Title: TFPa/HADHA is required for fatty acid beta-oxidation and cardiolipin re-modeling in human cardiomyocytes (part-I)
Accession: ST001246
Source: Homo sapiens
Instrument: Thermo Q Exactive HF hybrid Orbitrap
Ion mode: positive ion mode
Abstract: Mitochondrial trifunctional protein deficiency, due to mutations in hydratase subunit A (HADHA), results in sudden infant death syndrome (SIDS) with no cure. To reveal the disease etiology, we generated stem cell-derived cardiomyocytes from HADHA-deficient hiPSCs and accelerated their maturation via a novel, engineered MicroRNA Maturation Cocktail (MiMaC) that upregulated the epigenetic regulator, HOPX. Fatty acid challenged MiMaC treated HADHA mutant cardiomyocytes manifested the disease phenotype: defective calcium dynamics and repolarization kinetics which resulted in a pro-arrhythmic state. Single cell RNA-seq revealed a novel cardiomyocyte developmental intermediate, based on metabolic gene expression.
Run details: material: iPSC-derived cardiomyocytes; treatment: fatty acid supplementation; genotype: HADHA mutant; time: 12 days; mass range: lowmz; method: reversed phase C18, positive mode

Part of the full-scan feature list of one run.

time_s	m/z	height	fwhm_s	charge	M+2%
256	798.569	4.6e5	4	1	-
256	766.537	2.3e5	3	-	-
256	881.515	3.1e6	4	1	13
256	748.549	2.0e6	3	1	12
256	734.570	1.2e6	3	1	9
256	447.383	7.9e5	3	-	-
256	903.498	6.2e5	4	1	-
256	549.488	4.1e5	7	1	-
256	772.548	2.8e5	3	-	-
256	809.517	2.1e5	7	-	-
257	214.074	4.4e5	13	-	-
257	188.631	9.3e5	4	-	-
257	188.887	2.9e5	4	-	-
257	661.247	2.5e5	4	-	-
257	890.589	2.2e5	3	-	-
258	776.520	3.1e6	4	1	-
258	209.081	7.3e5	18	-	-
258	188.636	6.1e5	4	-	-
258	188.882	4.5e5	4	-	-
258	834.526	3.2e5	3	-	-
258	125.107	3.1e5	68	-	-
258	760.584	3.0e5	3	-	-
258	758.550	2.6e5	3	-	-
258	448.350	2.5e5	3	-	-
258	176.378	2.2e5	6	-	-
258	726.504	1.6e6	6	1	-
258	479.392	3.9e5	7	-	-
258	176.132	3.2e5	6	-	-
259	857.514	4.0e5	5	-	-
259	139.123	3.1e5	19	-	-
259	828.609	2.1e5	5	-	-
259	726.542	5.6e5	3	1	-
259	176.127	5.3e5	6	-	-
259	929.511	3.7e5	5	1	-
260	774.565	1.7e6	4	1	13
260	692.523	4.4e5	4	1	-
260	445.367	3.1e5	5	-	-
260	852.559	2.1e6	4	1	-
260	716.522	1.6e6	3	1	-
260	835.533	1.0e6	4	1	-
260	930.605	7.4e5	3	1	-
260	868.604	3.6e5	3	1	-
260	711.541	3.3e5	4	-	-
260	788.557	3.2e5	3	-	-
260	172.387	2.4e5	3	-	-
260	225.640	2.4e5	3	-	-
260	923.497	2.4e5	3	-	-
261	575.503	2.7e6	4	1	10
261	840.574	1.8e6	3	1	14
261	784.512	1.3e6	3	1	-
261	387.289	9.2e5	3	1	-
261	742.538	7.6e5	3	1	-
261	798.563	3.2e5	2	-	-
261	750.559	2.5e5	4	-	-
261	727.576	2.4e5	3	-	-
261	844.606	2.2e5	3	-	-
261	339.289	2.2e6	3	1	-
261	816.574	1.2e6	3	1	22
261	823.547	7.3e5	3	-	-
261	184.073	6.2e5	7	-	-
261	799.547	4.8e5	3	1	-
261	845.530	3.8e5	4	-	-
261	304.210	3.6e5	3	-	-
261	708.554	3.3e5	2	-	-
261	821.530	3.0e5	4	-	-
261	405.372	2.3e5	3	-	-
262	182.631	1.1e6	3	-	-
262	363.289	8.3e5	3	1	-
262	182.636	7.0e5	3	-	-
262	195.135	6.9e5	10	-	-
262	195.140	4.7e5	7	-	-
262	928.590	4.6e5	3	1	-
262	182.882	4.6e5	3	-	-
262	826.594	3.2e5	2	-	-
262	182.887	3.1e5	3	-	-
262	1024.676	2.5e5	2	-	-
262	747.601	3.0e6	2	1	12
262	734.497	7.0e5	3	1	-
262	716.229	4.8e5	3	1	60
262	651.535	3.5e5	4	1	-
262	195.386	3.4e5	10	-	-
262	195.391	2.5e5	7	-	-
263	736.582	3.6e5	3	1	-
263	214.080	1.0e6	3	-	-
263	214.071	2.8e5	8	-	-
263	214.953	2.4e5	4	-	-
263	213.232	2.1e5	4	-	-
264	883.530	7.4e5	3	1	-
264	214.105	3.3e5	10	-	-
264	878.574	1.8e6	4	1	14
264	601.519	1.7e6	4	1	10
264	810.527	1.6e6	5	1	15
264	861.549	7.0e5	4	1	12
264	704.575	5.7e5	6	1	-
264	858.592	3.7e5	4	-	-
264	832.510	3.2e5	3	1	-
265	214.102	8.2e5	14	-	-
265	219.047	6.0e5	93	-	-
265	144.175	4.5e5	76	-	-
265	367.336	2.3e5	3	-	-
